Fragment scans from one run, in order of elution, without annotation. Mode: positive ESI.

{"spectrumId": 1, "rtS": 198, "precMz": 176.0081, "masses": [76.998,79.021,86.000,86.993,95.008,95.996,104.012,105.014,109.990,111.116,112.003,116.004,125.008,146.010], "heights": [0.06,0.06,0.29,0.08,1.00,0.04,0.54,0.04,0.04,0.04,0.05,0.45,0.16,0.13]}

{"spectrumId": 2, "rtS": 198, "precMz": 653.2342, "masses": [79.052,137.132,173.138,209.056,239.068,240.073,265.090,281.113,282.120,309.112,310.112,327.076,327.121,328.126], "heights": [0.05,0.05,0.05,0.25,0.99,0.15,0.05,0.19,0.06,0.17,0.07,0.10,1.00,0.15]}

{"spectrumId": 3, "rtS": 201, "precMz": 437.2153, "masses": [207.025,261.110,263.093,275.125,303.120,303.158,304.126,305.136,317.174,345.167,346.168,347.151,387.179,405.189], "heights": [0.26,0.59,0.32,0.55,0.95,0.29,0.29,0.61,0.20,1.00,0.23,0.27,0.77,0.30]}

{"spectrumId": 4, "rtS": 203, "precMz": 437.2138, "masses": [107.087,207.029,261.106,262.084,263.095,275.124,303.119,304.121,305.140,317.182,345.167,347.154,377.199,387.180], "heights": [0.16,0.37,0.32,0.12,0.22,0.91,0.49,0.11,0.90,0.12,1.00,0.16,0.11,0.39]}

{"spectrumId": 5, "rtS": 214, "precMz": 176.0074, "masses": [76.995,86.003,86.993,95.008,95.997,100.984,104.014,105.092,116.001,116.992,120.049,125.011,136.976,146.007], "heights": [0.06,0.28,0.10,1.00,0.06,0.03,0.58,0.04,0.08,0.03,0.04,0.03,0.04,0.08]}

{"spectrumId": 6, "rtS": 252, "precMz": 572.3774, "masses": [121.100,133.057,151.075,161.134,163.147,173.101,173.132,177.163,187.150,205.159,223.164,233.152,251.163,501.314], "heights": [0.22,0.09,0.09,0.10,0.38,0.09,0.18,0.09,0.25,0.10,0.12,0.41,1.00,0.09]}

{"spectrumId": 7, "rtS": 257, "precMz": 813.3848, "masses": [121.100,135.115,171.020,177.162,199.015,200.019,201.012,239.050,379.205,389.187,390.191,391.187,407.198,408.196], "heights": [0.08,0.08,0.10,0.06,1.00,0.10,0.18,0.04,0.04,0.26,0.04,0.06,0.38,0.05]}

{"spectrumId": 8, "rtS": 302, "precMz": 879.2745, "masses": [116.053,172.115,173.119,286.035,471.106,472.107,473.102], "heights": [0.20,0.48,0.03,0.05,1.00,0.13,0.29]}

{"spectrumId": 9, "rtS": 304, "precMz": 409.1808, "masses": [86.101,116.053,128.145,131.076,147.119,148.027,172.082,172.115,186.227,204.088,272.860,321.111,365.237,391.258], "heights": [0.06,0.46,0.11,0.07,0.07,0.04,0.04,1.00,0.07,0.69,0.06,0.04,0.06,0.07]}

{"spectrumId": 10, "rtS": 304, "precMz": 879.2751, "masses": [116.053,117.056,172.114,173.117,174.110,286.033,470.990,471.105,472.107,473.105,474.110], "heights": [0.23,0.03,0.42,0.02,0.02,0.05,0.02,1.00,0.22,0.25,0.03]}

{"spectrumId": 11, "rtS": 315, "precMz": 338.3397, "masses": [95.087,97.104,100.075,107.086,114.093,135.113,149.134,184.163,191.144,212.201,226.221,303.302,321.311,322.315], "heights": [0.40,0.30,0.34,0.28,0.33,0.30,0.36,0.32,0.34,0.27,0.22,0.28,1.00,0.23]}

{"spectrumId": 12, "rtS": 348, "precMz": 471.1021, "masses": [116.052,118.051,140.939,172.075,172.114,172.999,207.977,208.076,255.015,285.794,286.020,287.038,383.779,471.106], "heights": [0.30,0.04,0.03,0.03,0.57,0.04,0.03,0.03,0.04,0.03,0.04,0.04,0.04,1.00]}

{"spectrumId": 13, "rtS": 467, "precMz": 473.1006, "masses": [72.075,116.053,117.057,128.146,172.116,173.123,174.105,200.947,210.076,233.281,288.040,337.061,456.147,473.102], "heights": [0.12,0.36,0.09,0.06,0.81,0.06,0.10,0.09,0.07,0.05,0.06,0.07,0.05,1.00]}

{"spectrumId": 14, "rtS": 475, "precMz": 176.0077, "masses": [77.000,86.004,86.995,95.009,96.002,97.992,99.008,104.015,107.001,107.988,108.996,116.006,125.011,146.009], "heights": [0.04,0.32,0.10,1.00,0.11,0.02,0.02,0.57,0.02,0.04,0.04,0.36,0.18,0.17]}

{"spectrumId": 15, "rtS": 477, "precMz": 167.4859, "masses": [75.947,88.006,92.991,100.001,100.998,101.997,102.995,108.017,109.005,121.992,138.986,153.954,155.014,155.959], "heights": [0.23,0.21,0.23,0.66,0.34,0.36,0.24,1.00,0.37,0.17,0.23,0.19,0.18,0.24]}

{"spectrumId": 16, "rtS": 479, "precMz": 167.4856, "masses": [78.015,87.026,99.998,100.998,101.997,108.018,109.007,111.006,120.981,131.012,138.019,138.994,151.997,155.954], "heights": [0.85,0.35,0.28,0.35,0.82,0.36,1.00,0.64,0.51,0.56,0.46,0.45,0.46,0.29]}

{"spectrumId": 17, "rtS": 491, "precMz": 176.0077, "masses": [79.022,86.002,87.927,88.000,95.008,95.128,96.008,97.007,97.994,104.014,116.006,125.010,146.005,150.005], "heights": [0.06,0.45,0.05,0.05,1.00,0.04,0.06,0.05,0.06,0.59,0.19,0.13,0.06,0.05]}

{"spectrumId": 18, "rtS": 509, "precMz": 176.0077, "masses": [79.022,86.004,86.988,90.001,95.009,96.009,97.006,104.014,107.001,116.005,116.052,117.004,125.011,146.006], "heights": [0.04,0.30,0.08,0.06,1.00,0.12,0.04,0.60,0.04,0.36,0.06,0.04,0.16,0.25]}

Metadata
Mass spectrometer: Maxis II HD Bruker q-TOF
Study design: A spectral library of natural product standards from the NIH NGC collection, analysed by untargeted LC-MS/MS in positive ionization mode. Each run is a pooled well of pure compounds from a 96-well plate, so there are no experimental groups to compare.
Preparation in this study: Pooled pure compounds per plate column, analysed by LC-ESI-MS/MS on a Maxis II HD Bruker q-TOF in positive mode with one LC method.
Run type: standard
Material: 2-(2-acetyl-3-hydroxy-5-methoxyphenyl)acetic acid
Dataset: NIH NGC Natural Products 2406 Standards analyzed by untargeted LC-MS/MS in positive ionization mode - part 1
